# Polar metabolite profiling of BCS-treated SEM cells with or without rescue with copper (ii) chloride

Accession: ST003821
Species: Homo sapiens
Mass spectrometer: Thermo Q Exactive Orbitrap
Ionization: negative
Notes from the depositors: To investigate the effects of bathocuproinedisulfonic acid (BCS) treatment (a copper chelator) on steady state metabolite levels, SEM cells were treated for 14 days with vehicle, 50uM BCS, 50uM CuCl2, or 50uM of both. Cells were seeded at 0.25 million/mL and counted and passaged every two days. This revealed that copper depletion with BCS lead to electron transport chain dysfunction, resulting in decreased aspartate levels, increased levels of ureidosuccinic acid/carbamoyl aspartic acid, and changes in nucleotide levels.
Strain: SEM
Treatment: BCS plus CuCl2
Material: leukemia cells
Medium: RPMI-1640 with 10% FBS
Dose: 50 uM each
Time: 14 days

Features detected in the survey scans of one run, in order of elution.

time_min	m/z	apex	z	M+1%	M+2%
6.81	106.996	2.8e5	-	-	-
6.81	349.014	2.2e5	-	-	-
6.81	163.077	1.7e5	-	-	-
6.81	99.007	1.5e5	-	-	-
6.83	425.989	1.1e6	-	-	-
6.83	247.011	3.8e5	-	-	-
6.83	198.014	1.4e6	-	-	-
6.83	246.023	1.0e6	-	-	-
6.83	277.018	8.3e5	-	-	-
6.83	246.019	6.5e5	-	-	-
6.83	158.127	1.5e5	-	-	-
6.83	111.994	1.3e5	-	-	-
6.83	484.977	1.3e5	-	-	-
6.83	169.098	1.3e5	-	-	-
6.83	103.040	1.1e5	-	-	-
6.86	154.981	3.9e5	-	-	-
6.86	203.017	3.8e5	-	-	-
6.86	363.012	3.8e5	-	-	-
6.86	561.989	3.8e5	-	-	-
6.86	157.087	2.9e5	-	-	-
6.86	274.005	2.6e5	-	-	-
6.86	802.934	2.2e5	-	-	-
6.86	213.982	1.4e5	-	-	-
6.86	84.444	1.4e5	-	-	-
6.86	226.018	1.4e5	-	-	-
6.86	98.025	1.1e5	-	-	-
6.88	275.044	2.8e5	-	-	-
6.88	316.040	9.5e5	-	-	-
6.88	270.042	5.9e5	-	-	-
6.88	218.024	5.5e5	-	-	-
6.88	216.030	3.2e5	-	-	-
6.88	80.891	3.0e5	-	-	-
6.88	731.002	3.0e5	-	-	-
6.88	290.013	2.6e5	-	-	-
6.88	274.891	2.4e5	-	-	-
6.88	219.016	2.0e5	-	-	-
6.88	99.008	2.0e5	-	-	-
6.88	294.179	2.0e5	-	-	-
6.88	117.034	1.9e5	-	-	-
6.88	218.028	1.9e5	-	-	-
